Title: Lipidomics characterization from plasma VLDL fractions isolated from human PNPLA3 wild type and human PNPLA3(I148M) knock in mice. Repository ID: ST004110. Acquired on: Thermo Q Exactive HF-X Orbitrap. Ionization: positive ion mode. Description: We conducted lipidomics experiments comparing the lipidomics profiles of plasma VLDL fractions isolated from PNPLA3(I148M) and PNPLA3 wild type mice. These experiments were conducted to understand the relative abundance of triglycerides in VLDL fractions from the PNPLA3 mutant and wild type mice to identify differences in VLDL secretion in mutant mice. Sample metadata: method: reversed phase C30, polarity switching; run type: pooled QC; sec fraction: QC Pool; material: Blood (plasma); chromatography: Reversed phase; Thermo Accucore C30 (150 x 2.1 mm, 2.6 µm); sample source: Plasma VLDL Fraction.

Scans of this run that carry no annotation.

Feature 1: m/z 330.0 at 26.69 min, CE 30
301.5 = 65, 297.9 = 45, 247.5 = 60, 224.8 = 51, 222.8 = 100, 215.8 = 54, 205.4 = 49, 171.5 = 59, 149.1 = 48, 144.7 = 44, 130.7 = 49, 123.7 = 50, 115.0 = 48, 98.1 = 45, 81.8 = 46, 68.9 = 47, 68.8 = 48, 68.1 = 45, 64.7 = 44, 63.5 = 48, 61.1 = 44, 58.9 = 48, 58.9 = 48

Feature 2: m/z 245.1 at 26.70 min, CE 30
237.8 = 45, 229.4 = 48, 222.5 = 81, 222.4 = 100, 219.3 = 49, 138.9 = 43, 135.2 = 42, 113.3 = 40, 102.4 = 38, 94.1 = 40, 85.2 = 42, 77.4 = 50, 68.2 = 41, 68.1 = 48, 66.7 = 38, 65.5 = 49, 53.8 = 41, 52.8 = 38, 50.1 = 48

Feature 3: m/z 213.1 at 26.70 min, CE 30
148.9 = 84, 135.9 = 100, 91.1 = 93, 90.3 = 88, 89.3 = 82, 88.0 = 85, 86.2 = 81, 76.6 = 75, 71.5 = 78, 63.5 = 81, 63.3 = 86

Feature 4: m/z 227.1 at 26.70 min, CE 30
225.4 = 87, 225.4 = 93, 224.9 = 77, 208.4 = 63, 205.5 = 69, 191.7 = 62, 161.6 = 71, 119.5 = 67, 105.2 = 66, 84.3 = 78, 80.7 = 75, 77.2 = 75, 71.0 = 79, 70.9 = 67, 70.9 = 100, 68.1 = 86, 65.4 = 76, 65.4 = 92, 62.8 = 81, 62.8 = 60, 56.3 = 67

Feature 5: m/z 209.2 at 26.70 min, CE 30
179.4 = 87, 173.7 = 88, 141.0 = 83, 108.3 = 100, 77.9 = 84, 74.7 = 79, 69.4 = 77, 68.7 = 82, 63.4 = 95, 63.4 = 88, 63.4 = 83, 56.7 = 79, 53.8 = 77

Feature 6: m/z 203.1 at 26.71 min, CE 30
181.8 = 74, 142.8 = 77, 82.8 = 73, 81.0 = 94, 70.8 = 76, 68.3 = 70, 65.6 = 100, 65.4 = 71, 63.1 = 97, 61.0 = 72, 58.2 = 73

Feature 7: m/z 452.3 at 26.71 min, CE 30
433.6 = 34, 360.7 = 36, 301.5 = 38, 287.8 = 31, 265.4 = 34, 258.7 = 30, 254.1 = 32, 242.3 = 32, 227.1 = 29, 225.1 = 51, 225.1 = 44, 221.5 = 100, 221.5 = 41, 210.7 = 33, 191.6 = 39, 164.7 = 33, 164.7 = 32, 120.6 = 31, 99.7 = 34, 98.1 = 30, 93.7 = 31, 89.6 = 33, 74.8 = 32, 74.8 = 32

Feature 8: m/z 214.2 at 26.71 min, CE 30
202.0 = 94, 180.7 = 95, 137.4 = 100, 86.2 = 98, 68.0 = 92, 63.5 = 89, 59.9 = 93

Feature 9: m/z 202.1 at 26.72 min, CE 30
137.1 = 81, 131.1 = 92, 115.7 = 71, 92.1 = 76, 90.2 = 100, 68.8 = 78, 68.8 = 76, 68.8 = 83, 68.7 = 77, 68.5 = 95, 66.6 = 98, 66.0 = 80, 64.0 = 72, 61.1 = 85, 54.6 = 87

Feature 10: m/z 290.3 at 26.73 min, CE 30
224.9 = 100, 224.9 = 66, 195.2 = 46, 189.2 = 50, 188.2 = 48, 156.9 = 46, 120.4 = 48, 107.7 = 49, 85.3 = 41, 81.6 = 45, 71.2 = 61, 62.8 = 54, 55.0 = 42, 54.9 = 48

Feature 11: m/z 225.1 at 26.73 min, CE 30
225.1 = 86, 225.1 = 63, 224.9 = 100, 155.0 = 72, 154.4 = 57, 152.0 = 58, 143.7 = 58, 99.4 = 61, 94.2 = 65, 78.1 = 57, 68.7 = 57, 63.5 = 56, 60.4 = 55, 60.0 = 56

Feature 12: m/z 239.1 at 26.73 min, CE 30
224.5 = 100, 174.6 = 77, 146.7 = 50, 135.3 = 55, 124.1 = 47, 102.1 = 52, 84.2 = 46, 76.6 = 51, 73.9 = 52, 73.8 = 53, 68.7 = 48, 66.2 = 52, 65.8 = 55, 65.0 = 47, 63.7 = 50, 63.6 = 62, 61.5 = 46, 58.8 = 47, 52.5 = 47

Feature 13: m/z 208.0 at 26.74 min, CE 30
199.5 = 74, 178.9 = 83, 136.2 = 79, 102.5 = 75, 92.9 = 86, 77.7 = 71, 77.4 = 81, 74.2 = 77, 73.3 = 82, 68.3 = 82, 66.8 = 77, 65.5 = 89, 64.3 = 68, 59.2 = 100, 58.3 = 70, 56.7 = 68

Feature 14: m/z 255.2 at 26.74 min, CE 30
250.9 = 46, 226.5 = 53, 225.1 = 100, 225.1 = 68, 224.2 = 82, 187.4 = 45, 181.9 = 55, 177.8 = 53, 113.9 = 50, 91.8 = 46, 68.9 = 67, 68.8 = 57, 67.1 = 55, 66.2 = 44, 63.6 = 52, 51.0 = 46, 50.8 = 44

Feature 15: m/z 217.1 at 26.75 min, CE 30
207.8 = 89, 151.7 = 97, 123.1 = 87, 112.5 = 87, 93.6 = 80, 65.5 = 100, 63.9 = 83, 62.6 = 94, 60.5 = 81, 58.3 = 78, 53.3 = 80, 50.3 = 83

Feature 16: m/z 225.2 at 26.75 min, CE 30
191.4 = 64, 176.3 = 75, 123.4 = 78, 94.9 = 70, 92.6 = 74, 84.5 = 67, 80.6 = 67, 78.5 = 62, 73.3 = 76, 68.2 = 100, 68.1 = 74, 65.4 = 59, 65.4 = 61, 63.8 = 66, 63.0 = 65, 62.9 = 81, 58.2 = 69

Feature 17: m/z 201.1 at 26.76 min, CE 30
189.8 = 80, 188.5 = 88, 139.7 = 80, 120.6 = 80, 114.1 = 81, 112.4 = 89, 108.5 = 80, 100.0 = 100, 85.3 = 95, 68.7 = 100, 64.0 = 78, 58.7 = 79

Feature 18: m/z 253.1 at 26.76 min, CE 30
247.4 = 46, 223.8 = 100, 222.6 = 47, 198.2 = 52, 189.9 = 46, 182.5 = 41, 168.3 = 39, 149.2 = 41, 103.9 = 41, 73.0 = 39, 67.6 = 41, 67.6 = 37, 67.5 = 41, 64.9 = 37, 64.9 = 40, 64.8 = 41, 62.3 = 36, 61.4 = 51, 60.1 = 37, 53.8 = 36

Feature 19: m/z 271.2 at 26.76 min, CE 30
244.3 = 71, 225.1 = 100, 223.8 = 75, 208.6 = 55, 201.2 = 56, 179.1 = 55, 176.2 = 53, 154.0 = 56, 145.6 = 51, 138.8 = 56, 120.6 = 50, 111.0 = 55, 108.9 = 56, 107.8 = 52, 101.2 = 51, 101.0 = 58, 100.4 = 53, 97.6 = 51, 95.1 = 53, 93.1 = 67, 77.7 = 57, 69.6 = 59, 59.4 = 55

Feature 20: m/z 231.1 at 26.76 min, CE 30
225.5 = 97, 224.8 = 79, 224.7 = 84, 217.2 = 81, 180.3 = 100, 144.8 = 82, 125.4 = 82, 108.7 = 93, 77.5 = 83, 74.6 = 84, 73.3 = 85, 71.5 = 81, 68.6 = 91, 68.6 = 79, 65.8 = 85, 60.7 = 98, 54.5 = 80, 51.4 = 87

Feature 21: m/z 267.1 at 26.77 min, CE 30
260.4 = 45, 246.3 = 50, 224.7 = 100, 223.4 = 48, 211.0 = 45, 180.8 = 46, 172.9 = 46, 159.4 = 50, 138.3 = 57, 136.9 = 46, 126.0 = 44, 124.4 = 45, 106.2 = 47, 77.3 = 59, 65.5 = 52, 65.4 = 50, 65.4 = 42, 63.8 = 45, 62.8 = 46, 62.7 = 48, 58.4 = 43

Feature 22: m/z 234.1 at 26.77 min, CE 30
224.7 = 84, 206.7 = 87, 196.1 = 100, 161.6 = 69, 151.6 = 79, 111.5 = 76, 96.5 = 70, 93.0 = 81, 74.4 = 85, 73.3 = 79, 65.9 = 79, 63.5 = 70, 60.9 = 84, 58.8 = 70, 57.9 = 75, 52.4 = 79, 50.2 = 76

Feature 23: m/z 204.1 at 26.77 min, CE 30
181.9 = 77, 158.5 = 76, 156.0 = 72, 113.7 = 87, 109.3 = 85, 98.1 = 86, 82.1 = 77, 70.9 = 77, 66.1 = 83, 63.6 = 100, 63.0 = 69, 61.0 = 77

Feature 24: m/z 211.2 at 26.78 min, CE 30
152.0 = 80, 120.3 = 84, 115.3 = 84, 108.7 = 87, 98.5 = 73, 89.2 = 100, 69.5 = 87, 68.8 = 77, 67.7 = 82, 66.3 = 77, 66.1 = 70, 66.1 = 74, 65.7 = 71, 64.0 = 74, 61.2 = 67, 54.6 = 68, 54.4 = 74, 52.9 = 70

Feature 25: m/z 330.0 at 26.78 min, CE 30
301.5 = 70, 224.9 = 100, 222.8 = 50, 155.5 = 49, 113.6 = 41, 109.1 = 44, 94.3 = 44, 92.9 = 39, 80.3 = 38, 78.0 = 38, 77.5 = 43, 60.7 = 44, 54.4 = 39, 50.2 = 40

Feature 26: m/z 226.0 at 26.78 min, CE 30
224.2 = 51, 224.2 = 100, 202.4 = 38, 198.2 = 40, 192.6 = 40, 189.4 = 45, 181.2 = 42, 159.9 = 45, 144.0 = 42, 138.1 = 38, 109.6 = 41, 104.3 = 43, 99.2 = 43, 84.7 = 41, 71.1 = 49, 71.0 = 47, 68.1 = 45, 67.4 = 41, 65.5 = 48, 65.4 = 41, 65.4 = 38, 65.0 = 39, 62.9 = 45, 62.9 = 44, 60.5 = 46, 58.2 = 42, 54.0 = 37, 51.1 = 40

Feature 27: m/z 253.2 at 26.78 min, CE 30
224.5 = 100, 202.6 = 47, 81.3 = 46, 77.3 = 48, 73.5 = 42, 73.5 = 47, 71.1 = 53, 62.9 = 51, 62.4 = 49, 56.8 = 49

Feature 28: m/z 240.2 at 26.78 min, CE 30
225.1 = 77, 224.5 = 100, 222.3 = 62, 178.4 = 65, 160.9 = 61, 134.6 = 56, 125.8 = 59, 98.1 = 58, 92.1 = 65, 89.4 = 79, 77.9 = 59, 77.7 = 61, 63.4 = 58, 60.6 = 63, 60.0 = 53, 59.1 = 52

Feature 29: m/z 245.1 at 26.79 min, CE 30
224.9 = 100, 224.9 = 75, 143.0 = 54, 102.1 = 52, 84.4 = 64, 84.3 = 64, 81.7 = 55, 80.6 = 69, 62.9 = 51, 62.8 = 48, 62.8 = 61

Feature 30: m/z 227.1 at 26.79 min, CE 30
222.5 = 73, 222.5 = 100, 214.6 = 42, 213.7 = 39, 210.9 = 40, 122.9 = 36, 112.8 = 32, 100.5 = 36, 89.9 = 34, 84.4 = 32, 84.4 = 38, 78.9 = 35, 73.6 = 35, 68.3 = 37, 68.1 = 37, 68.0 = 37, 65.3 = 38, 64.0 = 37, 62.8 = 43, 60.6 = 39
